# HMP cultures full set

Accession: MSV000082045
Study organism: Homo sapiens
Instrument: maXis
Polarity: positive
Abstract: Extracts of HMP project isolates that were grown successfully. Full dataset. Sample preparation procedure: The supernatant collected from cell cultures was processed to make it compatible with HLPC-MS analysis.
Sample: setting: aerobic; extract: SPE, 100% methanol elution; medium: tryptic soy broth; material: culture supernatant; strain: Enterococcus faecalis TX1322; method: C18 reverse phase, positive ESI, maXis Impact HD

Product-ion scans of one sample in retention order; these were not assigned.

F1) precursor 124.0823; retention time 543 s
106.0682 : 0.05, 124.0813 : 1.00

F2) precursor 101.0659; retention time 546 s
83.0625 : 0.09, 98.0017 : 0.33
101.0653 : 1.00

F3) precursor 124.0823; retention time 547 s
83.0546 : 0.04, 106.0655 : 0.04
107.0588 : 0.03, 116.9662 : 0.04
124.0828 : 1.00

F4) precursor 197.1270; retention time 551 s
107.0838 : 0.05, 110.0190 : 0.05
123.0737 : 0.03, 138.1062 : 0.07
144.0959 : 0.04, 151.1054 : 0.04
154.0573 : 0.04, 155.0831 : 0.05
169.1401 : 0.07, 197.1257 : 1.00

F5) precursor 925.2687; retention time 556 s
223.0616 : 0.26, 225.0418 : 0.31
285.0110 : 0.30, 299.0628 : 0.32
355.0716 : 0.57, 371.1024 : 1.00
372.1024 : 0.32, 429.0909 : 0.43
445.1222 : 0.52, 922.0070 : 0.46

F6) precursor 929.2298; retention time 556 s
225.0404 : 0.23, 285.0135 : 0.28
299.0631 : 0.27, 355.0700 : 0.27
356.0681 : 0.27, 371.1007 : 0.57
372.1020 : 0.43, 373.1020 : 0.25
446.1181 : 0.22, 929.2263 : 1.00

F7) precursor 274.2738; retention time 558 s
88.0679 : 0.04, 106.0810 : 0.05
154.9810 : 0.06, 190.8876 : 0.03
202.0805 : 0.06, 269.8564 : 0.08
274.2762 : 1.00

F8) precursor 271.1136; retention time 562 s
148.0717 : 0.58, 172.0941 : 0.72
226.1782 : 0.36, 229.0866 : 0.67
233.0705 : 0.72, 242.2504 : 1.00
254.2344 : 0.44, 269.2711 : 0.86

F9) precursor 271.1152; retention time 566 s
106.0823 : 0.12, 124.0823 : 0.14
158.1847 : 0.05, 184.8889 : 0.09
204.9900 : 0.10, 210.0099 : 0.05
230.1417 : 0.10, 254.0834 : 0.15
255.1587 : 0.12, 271.1154 : 1.00

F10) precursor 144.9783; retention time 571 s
103.9491 : 0.03, 121.9613 : 1.00
123.9608 : 0.08, 131.9563 : 0.13
133.9547 : 0.03, 144.9790 : 0.19

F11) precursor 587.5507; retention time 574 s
158.0371 : 0.01, 190.9171 : 0.02
193.2172 : 0.02, 211.0358 : 0.02
277.1444 : 0.02, 374.1288 : 0.01
415.2796 : 0.01, 547.0199 : 0.02
571.2351 : 0.02, 587.5525 : 1.00

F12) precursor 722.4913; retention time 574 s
327.0762 : 0.16, 439.2001 : 0.35
495.2681 : 0.54, 496.2717 : 0.19
551.3365 : 0.19, 607.3824 : 0.29
663.4566 : 0.60, 664.4573 : 0.41
685.4351 : 1.00, 686.4366 : 0.32
